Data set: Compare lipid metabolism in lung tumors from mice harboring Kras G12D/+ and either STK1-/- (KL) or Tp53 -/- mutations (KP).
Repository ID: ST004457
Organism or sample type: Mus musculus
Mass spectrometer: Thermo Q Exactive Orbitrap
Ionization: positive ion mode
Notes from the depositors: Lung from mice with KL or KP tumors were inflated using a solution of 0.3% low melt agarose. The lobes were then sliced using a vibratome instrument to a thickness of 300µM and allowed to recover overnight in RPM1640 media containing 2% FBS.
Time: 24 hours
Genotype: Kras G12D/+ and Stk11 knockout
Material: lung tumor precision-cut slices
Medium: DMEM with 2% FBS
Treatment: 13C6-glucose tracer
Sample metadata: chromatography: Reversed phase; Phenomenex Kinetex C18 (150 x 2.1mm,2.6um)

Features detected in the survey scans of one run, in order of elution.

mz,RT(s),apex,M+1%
1489.995,627,1.7e6,83
1511.977,627,1.3e6,89
721.501,627,1.0e6,44
673.527,627,8.2e6,40
767.482,627,6.4e6,45
632.464,627,4.1e6,37
857.516,627,2.3e6,58
874.543,628,3.1e6,51
851.521,628,2.1e6,40
600.497,628,1.9e6,37
635.474,628,1.1e6,39
732.553,628,1.1e6,-
886.560,628,1.9e6,65
924.559,628,1.5e6,58
768.547,628,1.3e6,33
692.522,629,1.3e6,41
869.534,629,9.4e5,50
748.548,629,8.0e6,40
927.569,629,1.0e6,48
650.513,629,9.9e5,49
1225.741,629,8.9e5,60
695.502,630,1.7e6,44
884.543,631,4.4e6,56
859.533,631,1.6e6,-
717.467,632,4.2e6,37
548.556,632,3.1e6,33
876.559,632,2.2e6,-
543.539,632,1.2e6,-
1439.980,632,1.0e6,81
903.569,632,9.5e5,50
778.522,632,9.1e5,-
536.515,632,6.0e6,41
538.522,632,5.6e6,33
534.508,632,5.1e6,-
718.532,632,4.3e6,34
540.529,632,3.5e6,39
532.502,632,3.5e6,-
535.512,632,3.1e6,-
701.506,632,2.9e6,32
546.549,632,2.8e6,45
533.505,632,2.4e6,-
544.542,632,2.3e6,-
1389.964,632,2.2e6,68
550.562,632,2.0e6,30
542.535,632,2.0e6,-
530.495,632,1.9e6,-
531.498,632,1.8e6,-
687.527,632,1.7e6,-
545.545,632,1.4e6,-
552.569,632,1.3e6,22
529.492,632,1.3e6,-
1411.946,632,1.0e6,83
671.503,633,4.3e6,48
843.516,633,2.9e6,49
728.565,633,1.4e6,58
683.514,633,1.2e6,-
827.522,633,1.1e6,42
726.559,633,1.1e6,64
711.539,633,9.0e5,-
860.543,633,7.9e6,50
786.528,633,7.6e6,47
685.521,633,1.4e6,-
780.515,633,1.3e6,-
826.543,634,3.6e6,-
812.527,634,1.3e6,32
777.506,634,1.0e7,42
759.495,634,4.7e6,46
769.501,634,3.9e6,50
817.499,634,1.7e6,48
801.536,634,1.1e6,40
836.543,635,7.8e6,48
795.517,635,7.5e6,48
647.503,635,5.2e6,51
809.517,635,4.6e6,44
819.517,635,2.8e6,43
680.522,635,1.5e6,45
783.525,635,1.5e6,40
681.507,635,1.1e6,67
750.527,635,1.6e6,38
827.547,635,1.6e6,35
818.563,635,1.3e6,42
623.385,635,1.2e6,55
566.454,635,1.1e6,36
812.543,636,1.1e7,48
642.436,636,4.2e6,40
747.516,636,3.5e6,38
561.487,636,3.1e6,43
753.506,636,2.1e6,48
720.517,636,1.7e6,37
625.409,636,1.2e6,40
711.495,636,4.1e6,32
729.506,636,3.7e6,46
793.498,636,3.5e6,44
764.543,636,1.2e6,43
661.527,637,1.1e6,34
1509.035,638,1.2e6,82
1513.992,638,1.2e6,95
1492.010,638,5.1e6,81
743.482,639,8.0e6,43
703.500,639,4.6e6,35
